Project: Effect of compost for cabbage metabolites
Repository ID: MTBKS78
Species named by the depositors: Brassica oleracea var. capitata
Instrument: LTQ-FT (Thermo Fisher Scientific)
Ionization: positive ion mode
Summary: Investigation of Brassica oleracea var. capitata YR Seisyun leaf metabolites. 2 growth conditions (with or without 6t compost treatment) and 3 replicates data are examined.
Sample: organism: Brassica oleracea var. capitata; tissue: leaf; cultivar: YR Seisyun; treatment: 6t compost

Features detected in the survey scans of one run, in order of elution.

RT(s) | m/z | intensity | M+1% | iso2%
1917 | 199.029 | 9.9e3 | - | -
1917 | 143.118 | 7.6e3 | - | -
1919 | 377.032 | 1.7e4 | - | -
1919 | 188.021 | 1.0e4 | - | -
1919 | 304.646 | 9.5e3 | - | -
1919 | 376.021 | 7.2e3 | - | -
1921 | 189.019 | 9.2e3 | - | -
1923 | 224.185 | 1.4e4 | - | -
1923 | 378.017 | 7.0e3 | - | -
1925 | 188.019 | 2.0e4 | - | -
1925 | 117.590 | 1.3e4 | - | -
1925 | 1104.703 | 1.1e4 | - | -
1925 | 405.208 | 9.4e3 | - | -
1929 | 315.093 | 1.5e4 | - | -
1929 | 223.524 | 1.1e4 | - | -
1931 | 926.468 | 2.2e4 | - | -
1931 | 1004.498 | 1.6e4 | - | -
1931 | 1126.683 | 1.2e4 | - | -
1931 | 843.453 | 1.1e4 | - | -
1931 | 1101.764 | 8.5e3 | - | -
1931 | 609.234 | 7.8e3 | - | -
1935 | 189.019 | 1.2e4 | - | -
1935 | 117.590 | 1.1e4 | - | -
1938 | 223.530 | 8.0e3 | - | -
1940 | 541.281 | 2.7e4 | - | -
1940 | 540.939 | 1.3e4 | - | -
1940 | 241.074 | 1.0e4 | - | -
1942 | 188.016 | 1.9e4 | - | -
1942 | 224.185 | 1.8e4 | - | -
1942 | 309.997 | 1.3e4 | - | -
1942 | 223.527 | 1.0e4 | - | -
1942 | 405.200 | 9.3e3 | - | -
1942 | 657.263 | 7.3e3 | - | -
1944 | 199.029 | 8.9e3 | - | -
1946 | 304.645 | 8.9e3 | - | -
1948 | 382.029 | 2.6e4 | - | -
1950 | 469.339 | 1.0e4 | - | -
1950 | 559.864 | 8.1e3 | - | -
1952 | 223.520 | 9.1e3 | - | -
1954 | 381.035 | 3.6e4 | - | -
1954 | 610.274 | 2.2e4 | - | -
1954 | 382.029 | 2.0e4 | - | -
1954 | 189.015 | 1.5e4 | - | -
1954 | 1123.718 | 1.0e4 | - | -
1956 | 249.206 | 2.3e4 | - | -
1956 | 224.185 | 1.5e4 | - | -
1956 | 380.038 | 1.5e4 | - | -
1956 | 189.018 | 1.1e4 | - | -
1958 | 315.093 | 1.5e4 | - | -
1958 | 199.029 | 1.1e4 | - | -
1958 | 1126.687 | 1.0e4 | - | -
1960 | 308.000 | 1.6e4 | - | -
1960 | 695.464 | 9.9e3 | - | -
1962 | 309.997 | 1.3e4 | - | -
1962 | 1119.767 | 8.4e3 | - | -
1964 | 540.927 | 1.1e4 | - | -
1964 | 819.414 | 9.9e3 | - | -
1967 | 142.097 | 1.1e4 | - | -
1967 | 1101.735 | 1.1e4 | - | -
1967 | 267.236 | 8.0e3 | - | -
1969 | 1020.495 | 1.7e4 | - | -
1969 | 540.939 | 1.2e4 | - | -
1971 | 188.019 | 1.9e4 | - | -
1971 | 224.185 | 1.7e4 | - | -
1971 | 693.449 | 1.2e4 | - | -
1971 | 811.443 | 1.0e4 | - | -
1973 | 188.016 | 2.2e4 | - | -
1975 | 223.521 | 1.1e4 | - | -
1975 | 626.279 | 1.1e4 | - | -
1977 | 381.035 | 3.4e4 | - | -
1977 | 241.074 | 1.2e4 | - | -
1977 | 1101.763 | 7.1e3 | - | -
1979 | 382.029 | 2.6e4 | - | -
1979 | 309.997 | 1.4e4 | - | -
1985 | 142.097 | 1.2e4 | - | -
1987 | 223.516 | 7.8e3 | - | -
1991 | 316.284 | 3.9e4 | - | -
1991 | 189.019 | 8.9e3 | - | -
1993 | 381.035 | 2.8e4 | - | -
1993 | 249.206 | 2.1e4 | - | -
1993 | 843.454 | 1.3e4 | - | -
1993 | 612.289 | 1.2e4 | - | -
1993 | 850.544 | 9.8e3 | - | -
1995 | 1147.755 | 9.3e3 | - | -
1995 | 640.286 | 7.6e3 | - | -
1999 | 561.840 | 1.0e4 | - | -
2002 | 495.114 | 2.6e4 | - | -
2002 | 382.029 | 2.3e4 | - | -
2002 | 812.418 | 1.2e4 | - | -
2004 | 1016.499 | 1.3e4 | - | -
2004 | 608.267 | 1.2e4 | - | -
2004 | 223.522 | 1.1e4 | - | -
2006 | 541.280 | 3.2e4 | - | -
2006 | 117.590 | 1.1e4 | - | -
2006 | 1101.735 | 9.2e3 | - | -
2006 | 811.877 | 8.6e3 | - | -
2008 | 551.852 | 2.3e4 | - | -
2008 | 188.021 | 1.1e4 | - | -
2010 | 117.589 | 1.1e4 | - | -
2012 | 811.919 | 4.3e4 | - | -
2012 | 224.185 | 1.6e4 | - | -
2014 | 1132.737 | 2.5e4 | - | -
2014 | 541.280 | 2.4e4 | - | -
2014 | 223.518 | 1.2e4 | - | -
2014 | 235.173 | 9.2e3 | - | -
2016 | 266.232 | 4.4e4 | - | -
2016 | 309.997 | 2.2e4 | - | -
2016 | 405.201 | 7.3e3 | - | -
2018 | 316.282 | 4.5e4 | - | -
2018 | 726.345 | 9.7e3 | - | -
2020 | 304.645 | 1.0e4 | - | -
2022 | 381.035 | 3.2e4 | - | -
2022 | 236.185 | 1.3e4 | - | -
2024 | 541.281 | 2.7e4 | - | -
2024 | 811.901 | 1.2e4 | - | -
2024 | 1124.723 | 1.0e4 | - | -
2024 | 611.276 | 7.7e3 | - | -
2026 | 540.927 | 8.8e3 | - | -
2026 | 381.026 | 7.6e3 | - | -
2030 | 381.035 | 3.5e4 | - | -
2030 | 308.000 | 2.2e4 | - | -
2030 | 198.185 | 1.1e4 | - | -
2030 | 609.233 | 7.4e3 | - | -
2032 | 188.020 | 2.0e4 | - | -
2032 | 249.206 | 1.6e4 | - | -
2032 | 315.093 | 1.5e4 | - | -
2032 | 309.997 | 1.5e4 | - | -
2032 | 241.074 | 1.4e4 | - | -
2034 | 559.864 | 7.2e3 | - | -
2036 | 1119.766 | 7.9e3 | - | -
2040 | 405.209 | 1.1e4 | - | -
2040 | 469.347 | 1.0e4 | - | -
2040 | 391.284 | 8.8e3 | - | -
2042 | 1495.809 | 1.9e4 | - | -
2042 | 726.345 | 1.6e4 | - | -
2042 | 541.615 | 1.2e4 | - | -
2042 | 611.264 | 7.2e3 | - | -
2044 | 540.604 | 1.5e4 | - | -
2044 | 189.018 | 1.3e4 | - | -
2044 | 811.902 | 1.3e4 | - | -
2044 | 1101.764 | 1.2e4 | - | -
2047 | 382.029 | 2.7e4 | - | -
2047 | 1126.686 | 1.1e4 | - | -
2047 | 377.047 | 7.8e3 | - | -
2049 | 640.286 | 7.9e3 | - | -
2051 | 198.185 | 8.2e3 | - | -
2051 | 811.439 | 7.2e3 | - | -
2053 | 834.406 | 9.8e3 | - | -
2055 | 266.232 | 4.1e4 | - | -
2055 | 641.270 | 1.6e4 | - | -
2055 | 559.363 | 1.2e4 | - | -
2055 | 834.522 | 1.1e4 | - | -
2055 | 304.646 | 8.3e3 | - | -
2057 | 381.035 | 3.1e4 | - | -
2057 | 1118.646 | 2.2e4 | - | -
2057 | 495.113 | 1.6e4 | - | -
2057 | 117.590 | 1.0e4 | - | -
2059 | 470.357 | 3.6e4 | - | -
2059 | 188.016 | 2.1e4 | - | -
2063 | 1119.647 | 1.7e4 | - | -
2063 | 117.589 | 1.2e4 | - | -
2063 | 1062.541 | 1.0e4 | - | -
2063 | 376.021 | 7.8e3 | - | -
2063 | 727.329 | 7.6e3 | - | -
2065 | 189.018 | 1.4e4 | - | -
2067 | 1124.723 | 8.6e3 | - | -
2071 | 249.206 | 1.6e4 | - | -
2073 | 1121.730 | 1.7e4 | - | -
2073 | 728.365 | 1.1e4 | - | -
2073 | 811.877 | 7.7e3 | - | -
2075 | 926.469 | 1.6e4 | - | -
2075 | 224.185 | 1.3e4 | - | -
2075 | 724.490 | 9.9e3 | - | -
2075 | 540.604 | 9.4e3 | - | -
2078 | 469.347 | 8.2e3 | - | -
2082 | 315.093 | 1.8e4 | - | -
2082 | 540.959 | 7.2e3 | - | -
2084 | 382.029 | 2.5e4 | - | -
2084 | 812.422 | 1.2e4 | - | -
2084 | 469.338 | 1.1e4 | - | -
2088 | 266.232 | 3.6e4 | - | -
2088 | 309.997 | 1.6e4 | - | -
2088 | 812.414 | 1.1e4 | - | -
2088 | 810.453 | 1.0e4 | - | -
2089 | 228.195 | 2.3e4 | - | -
2089 | 224.185 | 1.6e4 | - | -
2091 | 559.340 | 1.1e4 | - | -
2091 | 304.645 | 8.4e3 | - | -
2091 | 1101.762 | 7.7e3 | - | -
2091 | 726.291 | 7.2e3 | - | -
2093 | 188.019 | 2.0e4 | - | -
2093 | 315.093 | 1.4e4 | - | -
2095 | 1141.656 | 1.3e4 | - | -
2097 | 228.196 | 2.9e4 | - | -
2097 | 380.037 | 1.5e4 | - | -
2097 | 198.185 | 1.1e4 | - | -
2099 | 308.000 | 1.8e4 | - | -
2099 | 1133.741 | 1.3e4 | - | -
2099 | 223.516 | 9.7e3 | - | -
2101 | 223.520 | 8.4e3 | - | -
2101 | 189.019 | 7.4e3 | - | -
2103 | 142.097 | 1.1e4 | - | -
2103 | 545.943 | 1.1e4 | - | -
2103 | 726.344 | 9.5e3 | - | -
2105 | 304.646 | 1.1e4 | - | -
2107 | 188.019 | 2.2e4 | - | -
2107 | 610.273 | 1.7e4 | - | -
2107 | 1126.685 | 1.3e4 | - | -
2107 | 579.269 | 9.8e3 | - | -
2109 | 612.289 | 1.3e4 | - | -
2114 | 610.260 | 2.8e4 | - | -
2114 | 1119.651 | 1.4e4 | - | -
2114 | 540.928 | 1.0e4 | - | -
2114 | 818.395 | 9.5e3 | - | -
2116 | 308.000 | 2.0e4 | - | -
2116 | 188.020 | 1.4e4 | - | -
2116 | 241.074 | 1.2e4 | - | -
2116 | 1119.765 | 9.7e3 | - | -
2118 | 189.018 | 1.3e4 | - | -
2120 | 625.275 | 2.6e4 | - | -
2120 | 551.853 | 2.3e4 | - | -
2122 | 811.402 | 3.7e4 | - | -
2122 | 382.029 | 2.6e4 | - | -
2122 | 315.093 | 2.1e4 | - | -
2122 | 1101.761 | 7.1e3 | - | -
2124 | 381.035 | 3.3e4 | - | -
2124 | 224.185 | 1.4e4 | - | -
2124 | 309.997 | 1.4e4 | - | -
2126 | 380.037 | 1.8e4 | - | -
2126 | 540.604 | 1.0e4 | - | -
2128 | 249.206 | 2.1e4 | - | -
2128 | 611.263 | 8.8e3 | - | -
2130 | 724.490 | 1.3e4 | - | -
2130 | 223.514 | 1.0e4 | - | -
2132 | 188.016 | 2.3e4 | - | -
2132 | 324.207 | 9.1e3 | - | -
2134 | 224.185 | 1.2e4 | - | -
2134 | 304.646 | 9.6e3 | - | -
2134 | 376.020 | 7.3e3 | - | -
2136 | 843.454 | 1.2e4 | - | -
2138 | 235.173 | 1.0e4 | - | -
2141 | 189.015 | 1.5e4 | - | -
2141 | 1118.764 | 1.2e4 | - | -
2141 | 239.212 | 8.6e3 | - | -
2141 | 541.615 | 8.6e3 | - | -
2141 | 307.997 | 8.2e3 | - | -
2143 | 309.997 | 1.5e4 | - | -
2143 | 383.367 | 8.9e3 | - | -
2145 | 315.093 | 1.8e4 | - | -
2145 | 189.019 | 1.1e4 | - | -
2145 | 1147.752 | 1.1e4 | - | -
2145 | 609.236 | 9.9e3 | - | -
2145 | 188.021 | 8.5e3 | - | -
2147 | 850.544 | 1.1e4 | - | -
2149 | 379.043 | 1.4e4 | - | -
2149 | 812.419 | 1.3e4 | - | -
2149 | 810.955 | 7.8e3 | - | -
2149 | 727.328 | 7.4e3 | - | -
2151 | 610.274 | 2.0e4 | - | -
2151 | 811.902 | 1.4e4 | - | -
2151 | 189.018 | 1.3e4 | - | -
2153 | 309.997 | 1.8e4 | - | -
2153 | 249.206 | 1.5e4 | - | -
2153 | 610.305 | 1.1e4 | - | -
2153 | 1146.753 | 1.1e4 | - | -
2157 | 381.035 | 3.9e4 | - | -
2157 | 224.185 | 1.3e4 | - | -
2157 | 142.097 | 9.9e3 | - | -
2157 | 223.511 | 9.2e3 | - | -
2157 | 540.927 | 8.7e3 | - | -
2159 | 117.589 | 1.3e4 | - | -
2159 | 223.517 | 9.3e3 | - | -
2159 | 677.345 | 9.2e3 | - | -
2161 | 811.877 | 9.0e3 | - | -
2163 | 315.093 | 2.0e4 | - | -
2163 | 493.117 | 1.4e4 | - | -
2163 | 189.018 | 1.1e4 | - | -
2170 | 304.641 | 2.2e4 | - | -
2170 | 1495.820 | 1.4e4 | - | -
2170 | 728.366 | 1.3e4 | - | -
2170 | 304.636 | 1.0e4 | - | -
2172 | 379.029 | 1.2e4 | - | -
2172 | 1120.659 | 7.8e3 | - | -
2174 | 382.029 | 2.7e4 | - | -
2174 | 315.093 | 1.7e4 | - | -
2174 | 117.590 | 1.2e4 | - | -
2174 | 540.593 | 1.2e4 | - | -
2174 | 541.615 | 9.6e3 | - | -
2176 | 309.997 | 1.5e4 | - | -
2176 | 469.339 | 1.0e4 | - | -
2176 | 469.347 | 7.8e3 | - | -
2176 | 1146.753 | 7.4e3 | - | -
2178 | 541.281 | 3.4e4 | - | -
2178 | 546.278 | 1.0e4 | - | -
2180 | 551.351 | 3.8e4 | - | -
2180 | 189.018 | 1.6e4 | - | -
2180 | 379.043 | 9.1e3 | - | -
2180 | 376.020 | 7.7e3 | - | -
2184 | 693.449 | 1.7e4 | - | -
2184 | 493.117 | 1.2e4 | - | -
2184 | 324.206 | 9.8e3 | - | -
2184 | 389.112 | 7.0e3 | - | -
2186 | 266.235 | 2.0e4 | - | -
2186 | 611.264 | 7.5e3 | - | -
2188 | 995.453 | 4.5e4 | 55 | -
2188 | 266.231 | 4.4e4 | - | -
2188 | 790.379 | 3.8e4 | - | -
2188 | 271.187 | 1.5e4 | - | -
2188 | 117.589 | 1.2e4 | - | -
2188 | 188.021 | 9.7e3 | - | -
2188 | 189.020 | 8.3e3 | - | -
2190 | 378.040 | 4.9e4 | - | -
2190 | 762.211 | 4.4e4 | - | -
2190 | 418.222 | 2.9e4 | - | -
2190 | 764.207 | 2.8e4 | 64 | -
2190 | 387.170 | 1.6e4 | - | -
2190 | 280.248 | 1.5e4 | - | -
2190 | 404.196 | 1.5e4 | - | -
2190 | 391.283 | 1.1e4 | - | -
2191 | 271.188 | 2.0e4 | - | -
2191 | 382.029 | 2.0e4 | - | -
2191 | 834.520 | 1.3e4 | - | -
2191 | 1124.723 | 1.2e4 | - | -
2191 | 249.204 | 1.1e4 | - | -
2191 | 655.396 | 9.0e3 | - | -
2193 | 315.093 | 1.6e4 | - | -
2193 | 304.646 | 1.4e4 | - | -
2193 | 249.201 | 1.0e4 | - | -
2193 | 235.174 | 7.4e3 | - | -
2195 | 639.258 | 4.6e4 | - | -
2195 | 308.000 | 1.8e4 | - | -
2195 | 540.604 | 1.2e4 | - | -
2195 | 188.021 | 1.0e4 | - | -
2196 | 476.277 | 3.6e4 | - | -
2198 | 253.072 | 2.0e4 | - | -
2198 | 1126.686 | 1.9e4 | - | -
2200 | 252.578 | 3.1e4 | - | -
2200 | 253.093 | 3.0e4 | - | -
2200 | 726.327 | 2.3e4 | - | -
2200 | 117.590 | 1.8e4 | - | -
2200 | 253.097 | 1.6e4 | - | -
2201 | 1495.823 | 4.7e4 | - | -
2201 | 252.583 | 4.6e4 | - | -
2201 | 506.176 | 4.3e4 | - | -
2201 | 126.542 | 3.8e4 | - | -
2201 | 493.116 | 2.9e4 | - | -
2203 | 253.073 | 2.8e4 | - | -
2203 | 252.586 | 1.7e4 | - | -
2205 | 223.511 | 2.1e4 | - | -
2205 | 379.029 | 2.0e4 | - | -
2207 | 189.015 | 1.8e4 | - | -
2207 | 377.032 | 1.7e4 | - | -
2207 | 1102.621 | 1.4e4 | - | -
2208 | 266.227 | 1.3e4 | - | -
2210 | 495.114 | 2.0e4 | - | -
2212 | 117.590 | 1.3e4 | - | -
2214 | 189.018 | 1.4e4 | - | -
2214 | 834.523 | 9.1e3 | - | -
2217 | 540.604 | 1.1e4 | - | -
2217 | 188.021 | 1.0e4 | - | -
2217 | 609.236 | 9.3e3 | - | -
2219 | 309.997 | 1.6e4 | - | -
2219 | 612.289 | 1.2e4 | - | -
2221 | 608.267 | 1.4e4 | - | -
2221 | 304.646 | 8.9e3 | - | -
2221 | 223.506 | 7.8e3 | - | -
2223 | 189.015 | 1.6e4 | - | -
2223 | 236.177 | 7.4e3 | - | -
2225 | 308.000 | 2.6e4 | - | -
2225 | 327.271 | 7.5e3 | - | -
2225 | 1123.751 | 7.4e3 | - | -
2227 | 249.206 | 2.2e4 | - | -
2227 | 641.270 | 1.5e4 | - | -
2229 | 405.209 | 8.6e3 | - | -
2229 | 343.266 | 8.1e3 | - | -
2229 | 378.049 | 7.3e3 | - | -
2231 | 188.019 | 2.2e4 | - | -
2231 | 812.420 | 1.4e4 | - | -
2231 | 850.544 | 1.1e4 | - | -
2231 | 1146.753 | 9.3e3 | - | -
2233 | 476.277 | 3.1e4 | - | -
2233 | 304.646 | 9.1e3 | - | -
2233 | 810.954 | 8.9e3 | - | -
2233 | 640.287 | 7.3e3 | - | -
2235 | 405.447 | 1.2e4 | - | -
2235 | 1119.765 | 1.0e4 | - | -
2235 | 647.392 | 9.2e3 | - | -
2237 | 382.029 | 2.5e4 | - | -
2237 | 725.494 | 1.5e4 | - | -
2237 | 391.284 | 8.9e3 | - | -
2238 | 235.173 | 1.1e4 | - | -
2241 | 315.093 | 1.7e4 | - | -
2241 | 1121.730 | 1.6e4 | - | -
2241 | 469.348 | 1.3e4 | - | -
2241 | 480.157 | 9.3e3 | - | -
2241 | 189.020 | 8.0e3 | - | -
2242 | 541.615 | 1.2e4 | - | -
2242 | 836.536 | 1.2e4 | - | -
2242 | 552.355 | 8.2e3 | - | -
2244 | 309.997 | 1.9e4 | - | -
